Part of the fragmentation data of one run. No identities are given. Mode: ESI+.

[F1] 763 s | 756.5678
strong (>30%): 711.3787 712.3809 713.3844 756.5578
medium (5-30%): 695.3464 696.3478 714.3843
weak (<5%): 710.3813

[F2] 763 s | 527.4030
strong (>30%): 105.0009 273.1871 291.1996 345.2096 527.3958
medium (5-30%): 111.1159 123.0125 169.1925 185.1919 525.2877

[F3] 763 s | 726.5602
strong (>30%): 225.1515 234.0895 279.0851 353.1617 539.3536 618.3939 652.4847 666.5281 723.4945 724.5040

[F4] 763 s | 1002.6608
strong (>30%): 1000.6278
medium (5-30%): 299.0635 386.1971 409.1812 444.2009 827.8509 941.6170 942.6202 944.6275 998.6779

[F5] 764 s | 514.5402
strong (>30%): 512.5159 514.5333
medium (5-30%): 153.1327 174.1095 443.4524 445.4649 511.2151 511.3988 512.4213 512.9166

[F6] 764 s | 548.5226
strong (>30%): 313.1795 546.5034 548.5168
medium (5-30%): 105.0686 112.0731 420.3316 505.4149 506.4189 545.3878 545.5804

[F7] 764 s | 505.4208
strong (>30%): 112.0759 308.2014 505.4156
medium (5-30%): 168.0816 309.2033 322.2527 336.2682 393.2902 420.3268 421.3289

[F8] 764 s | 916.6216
strong (>30%): 625.2192 914.5945 916.6127
medium (5-30%): 321.1361 378.1895 626.2212 643.2296 854.5746 856.5836 913.6285

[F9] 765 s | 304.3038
strong (>30%): 304.2993
medium (5-30%): 212.2319 212.2617 213.2439 219.1639 229.0628

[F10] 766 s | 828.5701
strong (>30%): 828.5579
medium (5-30%): 288.1593 295.1178 334.1645 374.1600 656.4095 658.4281 768.5369 769.5381 770.5477

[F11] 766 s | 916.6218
strong (>30%): 625.2191 914.5963 916.6093
medium (5-30%): 321.1313 332.1829 360.1830 378.1941 643.2328 856.5861 857.5941

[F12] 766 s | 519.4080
strong (>30%): 237.1442
medium (5-30%): 100.0868 124.1227 178.1160 199.1146 477.3562 500.4709 516.5339 517.3716 517.5465

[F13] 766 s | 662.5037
strong (>30%): 662.4952
medium (5-30%): 308.1894 420.3080 438.2462 550.3709 658.6268 659.4700 659.6114 660.4731 660.5599

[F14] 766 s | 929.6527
strong (>30%): 929.6423
medium (5-30%): 122.0984 146.1198 355.0627 563.3604 735.5119 817.5248 869.6194 870.6141 927.6164

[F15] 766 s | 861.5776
strong (>30%): 801.5543 861.5685
medium (5-30%): 146.1200 351.1004 689.4162 690.4297 802.5422 858.6033 858.7255 859.6397

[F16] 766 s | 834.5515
strong (>30%): 295.1177 830.5724 831.5786 832.5825 834.5428
medium (5-30%): 231.1017 249.1126 277.1060 288.1577 334.1639

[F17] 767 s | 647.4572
strong (>30%): 647.4484
medium (5-30%): 211.0602 423.1967 535.3225 536.3247
weak (<5%): 190.1218 286.1430 304.1516 475.3019 645.6087

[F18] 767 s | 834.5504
strong (>30%): 295.1162 334.1642 830.5721 831.5782 832.5762 834.5418
medium (5-30%): 277.1082 296.1207 306.1692 771.5422

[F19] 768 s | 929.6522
strong (>30%): 122.0961 332.1476 355.0659 377.1160 591.2659 647.4264 847.6374 869.6199 925.5325 927.6132

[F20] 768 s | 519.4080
strong (>30%): 519.4013
medium (5-30%): 209.9615 237.1491 270.3114 298.3471 504.4616 516.3525 517.3657 517.4367 517.5477

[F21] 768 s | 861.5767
strong (>30%): 146.1139 333.0942 689.4238 749.4381 801.5466 802.5485 858.5773 858.5966 858.6751 859.6187

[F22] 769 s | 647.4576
strong (>30%): 535.3226 536.3245
medium (5-30%): 423.1983 424.1993 461.2487 479.2591 537.3309 591.3857 644.6039 645.6095

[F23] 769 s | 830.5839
strong (>30%): 334.1636 828.5555
medium (5-30%): 277.1049 288.1566 295.1174 374.1585 768.5367 769.5366 770.5488 771.5515

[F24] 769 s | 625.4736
strong (>30%): 161.0581 163.0745 181.0477 207.0647 235.0585 253.0695 309.1323 327.1427 383.2041
medium (5-30%): 623.5878

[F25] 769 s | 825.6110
strong (>30%): 242.1525 306.1676 332.1517 334.1617 352.1733 374.1554 656.4137 658.4277 768.5369 770.5510

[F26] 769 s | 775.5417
strong (>30%): 146.1162 147.1187 551.2886 663.4014 772.6598 773.5847 773.6837
medium (5-30%): 171.8126 387.2302 773.4216

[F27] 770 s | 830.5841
strong (>30%): 288.1575 295.1160 334.1639 770.5496 771.5518 828.5553
medium (5-30%): 270.1468 306.1679 352.1733 658.4244

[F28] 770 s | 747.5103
strong (>30%): 709.3765 710.3815
medium (5-30%): 251.0911 711.3763 744.5349 745.5397

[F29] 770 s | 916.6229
strong (>30%): 625.2180 643.2305 914.5925 916.6100
medium (5-30%): 321.1277 593.1910 626.2213 856.5822 857.5936 912.6351

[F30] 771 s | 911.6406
strong (>30%): 911.6309
medium (5-30%): 146.1139 387.2272 400.1786 415.2201 477.3168 854.5750 855.5822 908.6551 909.6218

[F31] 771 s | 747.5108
strong (>30%): 251.0910 709.3781 710.3796
medium (5-30%): 205.0844 252.0935 269.1018 575.3508 687.4768 711.3772 744.5325

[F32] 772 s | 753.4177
strong (>30%): 709.3766 710.3811 711.3757
medium (5-30%): 693.3419 712.3781 713.3813 749.5092 750.5141
weak (<5%): 695.3488

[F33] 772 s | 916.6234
strong (>30%): 625.2166 643.2241 912.6409 914.5895
medium (5-30%): 565.1976 583.2060 626.2204 642.2149 856.5952 913.6208

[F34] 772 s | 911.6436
strong (>30%): 146.1210 341.2130 369.2145 415.2220 416.2198 477.3168 572.3923 855.5916 907.6064 909.6389

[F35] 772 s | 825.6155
strong (>30%): 270.1499 306.1716 316.1537 332.1460 334.1628 352.1761 710.5250 768.5241 770.5501 771.5562

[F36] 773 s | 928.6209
strong (>30%): 928.6077
medium (5-30%): 326.1758 327.1766 344.1845 372.1754 390.1888 756.4551 868.5892 869.6055 925.6509

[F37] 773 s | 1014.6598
strong (>30%): 146.1205 370.2071 416.2039 417.2051 954.6102 955.6425 956.6403 1010.6648 1011.6352 1012.6462

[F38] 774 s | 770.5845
strong (>30%): 146.1173 551.2775 663.4043 767.6039 770.5762
medium (5-30%): 269.0989 421.1363 645.3809 767.4691 768.6589

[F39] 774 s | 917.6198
strong (>30%): 625.2176 643.2267 917.6082
medium (5-30%): 583.2043 626.2206 627.2108 642.2156 644.2300 914.6036 915.6257

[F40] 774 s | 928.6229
strong (>30%): 928.6110
medium (5-30%): 326.1731 344.1846 354.1698 372.1806 390.1896 628.2215 868.5877 869.6016 925.5411

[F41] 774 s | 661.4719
strong (>30%): 251.0912 269.0979 308.1467 477.3139 489.3152 507.3270 658.3818 658.6295 659.4805 659.6248

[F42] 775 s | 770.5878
strong (>30%): 146.1179 263.0961 551.2851 645.3951 663.4081 766.6101 767.5343 767.6353 768.5526 768.6497

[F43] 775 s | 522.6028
strong (>30%): 522.5977
medium (5-30%): 262.2566 270.3143 298.3543 452.2144 520.3328 520.5464 520.5850
weak (<5%): 296.3284

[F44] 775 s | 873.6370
strong (>30%): 146.1175 873.6239
medium (5-30%): 147.1192 151.1286 255.2262 526.2126 593.2788 870.5943 871.4612 871.5539

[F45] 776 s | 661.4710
strong (>30%): 661.4642
medium (5-30%): 251.0946 272.1296 309.1522 377.1896 658.4936 658.6290 659.4766 659.5278 659.6302

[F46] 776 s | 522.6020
strong (>30%): 522.5963
medium (5-30%): 270.3087 298.3408 349.2372 451.2190 506.4890 519.4671 520.4722 520.5221 520.5798

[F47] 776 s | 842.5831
strong (>30%): 842.5740
medium (5-30%): 118.1238 122.0969 300.1570 318.1707 346.1660 347.1659 782.5483 783.5648 839.6143

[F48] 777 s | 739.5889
strong (>30%): 251.0908 269.1030 290.1394 308.1489 572.3958 684.5190
medium (5-30%): 244.1321 262.1443 570.3773 632.4113

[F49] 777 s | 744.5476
strong (>30%): 251.0924 269.1030 744.5389
medium (5-30%): 233.0819 308.1503 572.3935 575.3552 684.5162 687.4805 742.5202

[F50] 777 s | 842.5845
strong (>30%): 842.5760
medium (5-30%): 300.1575 318.1695 328.1556 346.1645 364.1764 671.4271 782.5461
weak (<5%): 730.4538 783.5522

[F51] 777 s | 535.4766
strong (>30%): 535.4692
medium (5-30%): 282.2783
weak (<5%): 281.3011 283.1876 318.7977 336.7980 430.4417 453.7865 533.4178 533.4819

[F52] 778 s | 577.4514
strong (>30%): 577.4437
medium (5-30%): 105.0664 237.1457 253.1343 295.1881 574.5289 575.3784 575.4218 575.5302 575.8773

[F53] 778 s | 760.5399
strong (>30%): 757.5605 760.5304
medium (5-30%): 233.1840 548.3904 648.4110 649.4043 756.5494 758.4916 758.5656 758.6870

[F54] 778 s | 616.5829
strong (>30%): 614.5650 616.5768
medium (5-30%): 202.0864 255.1272 264.2671 282.2807 470.4758 574.4194 601.5180 614.4413

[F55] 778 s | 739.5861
strong (>30%): 244.1323 251.0911 262.1420 308.1507 460.2792 550.4083 572.3885 630.4020 632.4110 684.5152

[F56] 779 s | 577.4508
strong (>30%): 577.4456
medium (5-30%): 237.1442 295.1878 574.5297 575.4271 575.5399
weak (<5%): 195.2166 296.1868 535.3945 574.4445

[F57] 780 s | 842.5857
strong (>30%): 842.5769
medium (5-30%): 300.1596 318.1711 346.1659 347.1681 364.1756 670.4297 730.4496 782.5552 783.5621

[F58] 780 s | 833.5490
strong (>30%): 277.1069 295.1165 318.1680 346.1650 829.5988 830.5844 831.5810 833.5391
medium (5-30%): 272.1601 364.1760

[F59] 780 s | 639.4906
strong (>30%): 225.0761
medium (5-30%): 151.0760 179.0710 197.0799 207.0642 226.0789 355.2130 467.3372 468.3345 637.6437

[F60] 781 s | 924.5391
strong (>30%): 625.2223 626.2220 627.2183 643.2333 644.2318 645.2325 869.6126 921.5294 922.5312 924.5320

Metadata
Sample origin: Cyanobacteria
Mass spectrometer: maXis
Preparation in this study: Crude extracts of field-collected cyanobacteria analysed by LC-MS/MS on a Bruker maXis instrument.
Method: maXis LC-MS/MS
Material: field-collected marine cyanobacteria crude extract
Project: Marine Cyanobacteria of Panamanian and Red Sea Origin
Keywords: cyanobacteria
